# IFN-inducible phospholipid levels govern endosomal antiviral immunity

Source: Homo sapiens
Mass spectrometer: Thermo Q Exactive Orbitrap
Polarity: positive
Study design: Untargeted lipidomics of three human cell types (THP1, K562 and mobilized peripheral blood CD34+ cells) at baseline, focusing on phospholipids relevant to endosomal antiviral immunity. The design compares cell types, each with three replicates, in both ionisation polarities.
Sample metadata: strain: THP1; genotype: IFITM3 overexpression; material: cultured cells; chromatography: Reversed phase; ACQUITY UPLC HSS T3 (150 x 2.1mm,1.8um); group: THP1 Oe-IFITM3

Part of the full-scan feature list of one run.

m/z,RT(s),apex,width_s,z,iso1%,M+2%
500.2761,604,4.4e4,4,-,-,-
585.5229,604,2.9e4,8,-,-,-
392.2899,604,2.5e4,8,-,-,-
809.6514,605,2.8e5,6,1,45,-
714.5864,605,1.5e5,6,1,50,19
1470.0862,605,1.1e5,6,1,85,39
745.6251,605,6.9e4,6,-,-,-
755.6133,605,5.6e4,4,-,-,-
603.5313,605,2.5e5,8,1,42,-
816.5503,605,2.1e5,6,1,62,19
782.6034,605,1.7e5,11,1,57,-
1488.0970,605,1.5e5,6,1,96,43
802.6057,605,9.6e4,6,1,57,-
782.5075,605,5.3e4,7,-,-,-
653.5479,605,4.6e4,5,-,-,-
831.6581,605,3.6e4,5,-,-,-
183.1822,605,2.8e4,6,-,-,-
186.1360,605,2.1e4,5,-,-,-
760.5263,606,7.5e4,3,-,-,-
1132.7710,606,6.2e4,7,1,69,-
660.5920,606,2.3e4,7,-,-,-
918.6871,607,9.3e4,4,1,66,-
808.6204,607,8.5e4,8,-,-,-
801.4726,607,5.1e4,6,-,-,-
128.1201,607,3.7e4,276,-,-,-
788.5143,607,3.0e4,6,-,-,-
127.1273,607,2.9e4,28,-,-,-
870.6679,608,2.3e5,10,1,52,-
1359.8478,608,2.1e5,5,1,80,32
1354.8916,608,8.5e4,6,1,74,53
818.6015,608,7.6e4,12,1,50,-
517.4249,608,7.4e4,11,1,38,-
582.5090,608,6.4e4,8,1,45,-
822.5955,608,5.4e4,6,1,58,-
1120.7694,608,3.5e4,4,-,-,-
575.4784,608,2.3e4,6,-,-,-
806.5665,608,2.2e4,6,-,-,-
262.1497,608,2.2e4,5,-,-,-
401.3410,608,2.0e4,5,-,-,-
1333.8322,610,1.9e5,5,1,67,26
858.6676,610,9.8e4,8,1,48,26
1328.8764,610,9.1e4,4,1,67,-
366.1389,610,3.3e4,5,-,-,-
283.2632,610,2.8e4,417,-,-,-
140.0017,610,2.5e4,29,-,-,-
754.5337,610,1.0e5,5,1,43,-
540.5347,610,7.4e4,3,-,-,-
944.7011,610,4.6e4,6,-,-,-
591.5333,610,3.8e4,5,-,-,-
1484.1058,610,2.8e4,11,-,-,-
238.0357,610,2.6e4,8,-,-,-
260.1531,610,2.5e4,11,-,-,-
197.1973,610,2.1e4,11,-,-,-
798.5394,611,3.1e5,5,1,52,-
778.6414,611,2.4e5,7,1,52,14
840.6450,611,2.2e5,8,1,45,-
793.5540,611,1.2e5,6,-,-,-
970.7192,611,4.5e4,6,-,-,-
1496.1373,611,3.7e4,5,1,86,-
347.3628,611,3.0e4,14,-,-,-
217.0116,611,3.0e4,52,-,-,-
676.5271,612,1.2e5,6,1,42,29
572.4877,612,1.1e5,6,1,47,-
878.6735,612,5.8e4,6,1,45,-
746.6603,612,5.1e4,10,1,53,-
1466.1858,612,4.9e4,4,-,-,-
1488.1350,612,4.2e4,9,1,97,-
279.1475,612,2.9e4,16,-,-,-
284.9721,613,1.9e5,142,-,-,-
608.5245,613,1.2e5,4,-,-,-
561.5235,613,1.2e5,5,1,33,-
784.6198,613,1.0e5,10,1,50,-
1492.2064,613,9.7e4,4,1,92,46
207.2066,613,8.4e4,75,-,-,-
1478.0866,613,5.2e4,6,-,-,-
462.2975,613,4.9e4,5,-,-,-
1446.1257,613,4.8e4,4,-,-,-
316.9200,613,4.3e4,53,-,-,-
1422.1223,613,4.0e4,3,-,-,-
570.5088,613,3.6e4,7,-,-,-
759.4590,613,3.2e4,3,-,-,-
351.0013,613,3.1e4,38,-,-,-
480.9260,613,2.9e4,43,-,-,-
136.1119,613,2.5e4,18,-,-,-
141.0910,613,2.4e4,10,-,-,-
332.3309,613,2.3e4,18,-,-,-
145.1334,613,2.2e4,6,-,-,-
157.1334,613,1.9e4,5,-,-,-
1448.1406,613,2.0e5,4,1,100,50
1404.0779,613,1.2e5,4,1,103,-
480.3078,613,8.7e4,5,-,-,-
136.9400,613,7.9e4,27,-,-,-
202.9690,613,7.2e4,40,-,-,-
218.9430,613,6.7e4,40,-,-,-
1472.1287,613,6.1e4,7,-,-,-
1470.1206,613,5.1e4,4,1,74,-
863.5442,613,4.2e4,6,1,72,-
658.5401,613,2.8e4,6,-,-,-
186.6488,613,2.8e4,5,-,-,-
242.0362,613,2.0e4,8,-,-,-
241.2159,613,1.9e4,14,-,-,-
1454.0924,614,1.3e5,5,1,85,55
206.9918,614,3.4e4,16,-,-,-
364.2605,614,2.7e4,4,-,-,-
634.5393,615,1.3e5,6,1,49,-
1498.1550,615,1.1e5,4,1,108,-
502.2918,615,4.3e4,3,-,-,-
161.1534,615,2.8e4,35,-,-,-
190.1589,615,1.9e4,6,-,-,-
797.5861,616,2.3e5,6,-,-,-
854.6731,616,1.7e5,7,1,62,-
820.6524,616,1.7e5,8,1,49,-
1480.1047,616,1.3e5,6,1,93,59
826.6302,616,6.1e4,8,1,55,-
742.6165,616,6.1e4,8,1,44,-
637.5543,616,5.0e4,5,-,-,-
809.4777,616,4.0e4,4,-,-,-
816.5275,616,3.1e4,3,-,-,-
618.5449,616,2.8e4,10,-,-,-
270.9565,616,2.7e4,41,-,-,-
184.0695,616,1.8e4,4,-,-,-
720.5528,616,1.7e5,5,1,42,-
880.6884,616,1.3e5,6,1,47,-
1156.7684,616,8.3e4,7,1,77,-
1490.1544,616,6.5e4,10,1,92,-
392.2916,616,5.2e4,8,-,-,-
879.6923,616,5.0e4,5,-,-,-
1131.7556,616,4.9e4,4,-,-,-
294.3152,616,4.3e4,7,-,-,-
1430.0930,616,3.9e4,5,1,68,-
828.5853,616,3.9e4,8,-,-,-
562.9286,616,2.6e4,16,-,-,-
368.4247,618,2.7e5,46,1,25,-
826.5703,618,1.3e5,9,-,-,-
587.5385,618,7.1e4,4,-,-,-
1325.8644,618,6.2e4,4,-,-,-
1457.1101,618,5.5e4,6,-,-,-
905.5548,618,4.4e4,7,-,-,-
589.4947,618,4.1e4,6,-,-,-
260.9277,618,2.6e4,28,-,-,-
171.1764,618,2.2e4,11,-,-,-
1474.1166,618,1.9e5,4,1,83,-
756.6320,618,1.3e5,6,1,54,-
197.1515,618,2.9e4,5,-,-,-
604.6021,618,2.8e4,10,-,-,-
872.6826,619,2.3e5,7,1,54,-
1492.1283,619,2.0e5,4,1,111,54
804.6213,619,1.5e5,5,1,40,-
531.4400,619,1.2e5,11,1,51,-
523.4715,619,6.8e4,5,-,-,-
784.5221,619,4.7e4,5,1,73,-
803.4862,619,4.4e4,3,-,-,-
1477.1321,619,3.8e4,4,-,-,-
658.5605,619,3.1e4,8,-,-,-
186.6398,619,2.9e4,4,-,-,-
146.1174,619,2.4e4,13,-,-,-
874.6987,620,2.7e5,6,1,57,19
558.5085,620,1.1e5,6,1,47,-
827.5746,620,6.5e4,7,-,-,-
154.1420,620,6.2e4,536,-,-,-
807.6329,620,3.4e4,4,-,-,-
782.6480,621,7.6e4,5,1,42,-
285.2420,621,4.2e4,5,-,-,-
142.1444,621,2.8e4,52,-,-,-
198.0800,621,2.0e4,10,-,-,-
776.6121,621,2.1e5,9,1,49,-
610.1834,621,1.9e5,5,1,56,-
804.5894,621,1.4e5,6,1,53,-
549.4873,621,7.1e4,6,1,35,-
155.1477,621,6.6e4,65,-,-,-
736.6108,621,6.2e4,19,-,-,-
237.0406,621,4.5e4,167,-,-,-
132.1330,621,2.9e4,42,-,-,-
269.2108,621,2.5e4,98,-,-,-
191.0701,621,2.4e4,126,-,-,-
127.1180,621,2.4e4,21,-,-,-
1462.1201,621,2.2e4,3,-,-,-
840.6467,622,2.1e5,13,1,43,-
781.5687,622,2.0e5,3,-,-,-
566.5502,622,1.7e5,3,1,36,-
685.4344,622,1.5e5,4,1,38,-
738.5402,622,1.2e5,7,1,37,-
795.5796,622,1.2e5,3,-,-,-
548.5394,622,8.2e4,4,-,-,-
808.6655,622,7.8e4,5,1,62,-
736.5439,622,7.1e4,4,-,-,-
624.6029,622,6.8e4,4,-,-,-
311.2576,622,5.4e4,7,-,-,-
610.5754,622,4.7e4,16,-,-,-
589.4779,622,4.6e4,5,-,-,-
254.9824,622,2.3e4,8,-,-,-
201.0022,622,2.0e4,5,-,-,-
589.4456,623,1.2e5,8,-,-,-
792.5887,623,7.6e4,8,-,-,-
994.7143,623,6.9e4,5,1,73,-
856.6885,623,6.3e4,7,-,-,-
701.4092,623,4.4e4,5,-,-,-
647.4990,623,2.7e4,5,-,-,-
636.5917,624,1.0e5,14,1,46,-
240.1805,624,2.4e4,184,-,-,-
545.4560,624,2.1e4,7,-,-,-
203.0875,624,1.9e4,15,-,-,-
181.0142,624,1.9e4,10,-,-,-
968.6992,624,1.2e5,4,1,59,22
490.4251,624,8.0e4,5,-,-,-
575.5027,624,6.5e4,7,1,54,-
651.5668,624,4.1e4,5,-,-,-
473.3988,624,3.9e4,3,-,-,-
742.5732,626,1.9e5,8,1,43,-
1356.9086,626,1.4e5,6,1,71,43
615.4953,626,9.9e4,5,1,43,-
1122.7867,626,7.4e4,5,1,76,-
590.4493,626,4.8e4,7,-,-,-
895.5752,626,3.4e4,8,1,57,-
366.1391,626,3.4e4,4,-,-,-
515.0073,626,2.5e4,5,-,-,-
401.3410,626,2.4e4,138,-,-,-
297.2421,626,2.0e4,10,-,-,-
799.6686,626,3.1e5,10,1,53,15
802.6308,626,2.2e5,10,1,54,-
773.6528,626,1.1e5,5,1,43,-
337.2732,626,5.6e4,5,-,-,-
141.1329,626,5.1e4,18,-,-,-
770.6487,626,4.3e4,5,-,-,-
599.5032,626,4.1e4,11,-,-,-
1440.9902,626,3.8e4,5,1,102,-
1467.0037,626,3.8e4,4,1,117,-
619.5285,626,2.6e4,5,-,-,-
890.6622,626,2.4e4,10,-,-,-
274.2739,626,2.0e4,135,-,-,-
802.5725,627,1.3e5,5,1,49,-
641.5111,627,1.0e5,5,1,42,-
677.5819,627,5.9e4,5,-,-,-
206.9919,627,3.6e4,51,-,-,-
299.2578,627,3.0e4,9,-,-,-
577.4802,627,3.0e4,4,-,-,-
824.5539,627,2.4e4,5,-,-,-
572.5244,628,7.3e4,8,1,37,-
512.5037,628,4.4e4,3,-,-,-
537.4870,628,4.4e4,7,-,-,-
824.6126,628,4.0e4,10,-,-,-
656.4582,628,2.9e4,41,-,-,-
825.6878,628,2.0e4,5,-,-,-
359.2575,628,1.7e4,4,-,-,-
798.5992,629,2.5e5,6,1,47,-
598.5402,629,1.5e5,6,1,38,-
660.5558,629,1.1e5,5,1,50,-
786.6358,629,6.3e4,13,1,49,-
603.4945,629,3.2e4,3,-,-,-
820.5813,629,2.4e4,3,-,-,-
290.2687,629,1.8e4,8,-,-,-
704.5579,629,2.3e5,6,1,44,-
641.5456,629,1.2e5,5,1,40,-
828.6465,629,6.7e4,10,1,53,-
750.5423,629,5.8e4,12,-,-,-
605.4753,629,4.7e4,4,-,-,-
663.6104,629,3.8e4,17,-,-,-
563.5030,629,3.6e4,5,-,-,-
258.2791,629,2.8e4,93,-,-,-
216.1787,629,1.9e4,15,-,-,-
1460.1404,631,1.4e5,4,1,95,60
774.5398,631,1.1e5,5,1,46,-
706.5730,631,1.1e5,6,1,48,-
603.4614,631,1.1e5,7,1,37,-
589.5545,631,8.8e4,5,1,45,-
480.3082,631,6.9e4,5,1,31,-
831.6953,631,6.5e4,3,-,-,-
825.6546,631,5.9e4,15,-,-,-
866.6615,631,5.3e4,15,1,58,-
1483.1255,631,4.6e4,4,1,77,-
768.5251,631,4.2e4,3,-,-,-
462.2977,631,3.5e4,4,-,-,-
787.4943,631,3.2e4,3,-,-,-
294.3154,631,2.1e4,3,-,-,-
267.1717,631,1.9e4,9,-,-,-
184.1827,631,1.8e4,13,-,-,-
202.9735,631,1.7e4,7,-,-,-
624.5557,631,1.2e5,5,1,43,-
960.7333,631,8.5e4,5,1,65,-
806.6754,631,4.4e4,10,-,-,-
392.2918,631,4.0e4,7,-,-,-
1443.0041,631,3.7e4,5,1,85,-
716.6171,631,3.0e4,4,-,-,-
515.0072,631,2.4e4,12,-,-,-
260.1533,631,2.0e4,25,-,-,-
340.2927,631,1.9e4,5,-,-,-
163.9683,631,1.9e4,13,-,-,-
332.3306,631,1.8e4,5,-,-,-
210.1348,631,1.7e4,8,-,-,-
1158.7837,632,2.7e5,4,1,59,21
662.6075,632,7.6e4,15,-,-,-
1118.7909,632,7.2e4,4,1,58,-
1153.8287,632,4.8e4,4,-,-,-
141.1339,632,4.3e4,29,-,-,-
126.3102,632,2.7e4,4,-,-,-
255.2318,632,2.1e4,98,-,-,-
848.6444,632,2.1e4,5,-,-,-
806.6047,633,2.5e5,8,1,56,-
792.6707,633,1.1e5,5,1,73,-
868.7334,633,9.2e4,5,1,49,-
871.7364,633,8.7e4,6,1,49,-
264.2680,633,6.9e4,5,-,-,-
833.6640,633,5.9e4,3,-,-,-
163.1691,633,2.3e4,3,-,-,-
228.0215,633,2.1e4,66,-,-,-
125.0000,633,2.0e4,5,-,-,-
343.2952,633,2.0e4,64,-,-,-
832.6903,634,2.7e5,7,1,53,-
806.6468,634,2.1e5,4,1,43,-
766.6544,634,1.6e5,4,1,60,-
842.7177,634,9.5e4,4,1,65,-
204.9949,634,6.0e4,149,-,-,-
851.6365,634,4.5e4,8,-,-,-
845.7221,634,4.0e4,8,-,-,-
132.1435,634,3.5e4,54,-,-,-
604.6022,634,3.2e4,3,-,-,-
562.9292,634,2.9e4,23,-,-,-
828.5871,634,2.4e4,8,-,-,-
169.1773,634,2.4e4,27,-,-,-
276.9017,634,1.9e4,10,-,-,-
254.9825,634,1.7e4,6,-,-,-
158.0116,634,1.7e4,7,-,-,-
809.6505,634,1.8e5,8,-,-,-
686.5932,634,4.8e4,11,-,-,-
646.5243,634,3.3e4,9,-,-,-
825.6191,634,2.9e4,17,-,-,-
630.6173,634,2.3e4,3,-,-,-
648.6284,634,2.0e4,3,-,-,-
304.2998,634,1.8e4,23,-,-,-
198.0801,634,1.7e4,29,-,-,-
776.6127,636,1.4e5,6,1,57,-
664.6219,636,2.7e4,4,-,-,-
617.4778,636,2.7e4,5,-,-,-
208.9906,636,2.5e4,54,-,-,-
669.5651,636,2.3e4,5,-,-,-
774.6022,636,2.8e5,8,1,52,-
551.5029,636,1.9e5,5,1,43,-
591.4956,636,1.4e5,4,1,34,-
141.1431,636,5.2e4,100,-,-,-
850.6648,636,5.0e4,17,1,46,-
839.6990,636,4.1e4,8,1,52,-
881.5944,636,2.9e4,11,-,-,-
874.6993,636,2.7e4,8,-,-,-
876.7176,636,2.7e4,5,-,-,-
920.6434,636,2.7e4,10,-,-,-
800.6149,637,1.4e5,7,1,54,-
653.5821,637,1.2e5,4,1,40,-
595.5289,637,1.1e5,4,1,40,-
844.6783,637,8.6e4,10,1,38,-
633.4852,637,7.1e4,4,-,-,-
141.1328,637,5.9e4,42,-,-,-
155.1594,637,5.2e4,24,-,-,-
687.5967,637,2.7e4,8,-,-,-
279.1477,637,2.6e4,25,-,-,-
733.5559,637,2.0e4,22,-,-,-
200.0345,637,2.0e4,55,-,-,-
832.6211,638,8.1e4,5,1,47,-
644.5603,638,5.0e4,5,-,-,-
1445.0170,638,3.4e4,9,1,78,-
702.4902,638,2.4e4,5,-,-,-
575.5020,638,2.3e4,7,-,-,-
797.5843,638,1.9e4,5,-,-,-
782.6044,639,3.2e5,7,1,54,-
662.5713,639,3.1e5,4,1,43,-
996.7309,639,2.6e5,5,1,58,18
800.6515,639,2.5e5,12,1,49,11
679.5978,639,1.2e5,4,1,41,-
621.5444,639,7.5e4,4,-,-,-
956.7388,639,7.2e4,4,1,65,-
594.5816,639,5.4e4,4,-,-,-
224.0257,639,5.3e4,132,-,-,-
1032.8029,639,4.9e4,4,-,-,-
667.5268,639,4.9e4,3,-,-,-
632.6333,639,4.7e4,6,-,-,-
226.0227,639,3.4e4,76,-,-,-
178.0498,639,2.8e4,77,-,-,-
311.2578,639,2.7e4,4,-,-,-
155.1000,639,2.3e4,25,-,-,-
220.0276,639,2.2e4,46,-,-,-
236.2353,639,1.7e4,22,-,-,-
603.5340,639,3.0e5,5,1,47,-
842.6625,639,2.2e5,12,1,51,-
688.5863,639,1.3e5,4,1,57,-
808.6191,639,8.9e4,17,-,-,-
1471.0354,639,6.0e4,6,1,64,37
646.5762,639,5.8e4,3,-,-,-
659.5006,639,5.1e4,5,-,-,-
762.6348,639,4.9e4,12,1,62,-
223.0054,639,3.7e4,99,-,-,-
553.5189,639,3.5e4,5,-,-,-
826.6293,639,3.4e4,10,-,-,-
169.1624,639,2.9e4,63,-,-,-
864.6458,639,2.6e4,11,-,-,-
728.5059,639,2.5e4,3,-,-,-
805.5910,639,2.4e4,5,-,-,-
243.0317,639,2.3e4,60,-,-,-
269.2474,639,2.0e4,88,-,-,-
183.1767,639,1.9e4,14,-,-,-
820.6668,641,7.6e4,10,-,-,-
341.3049,641,7.5e4,7,-,-,-
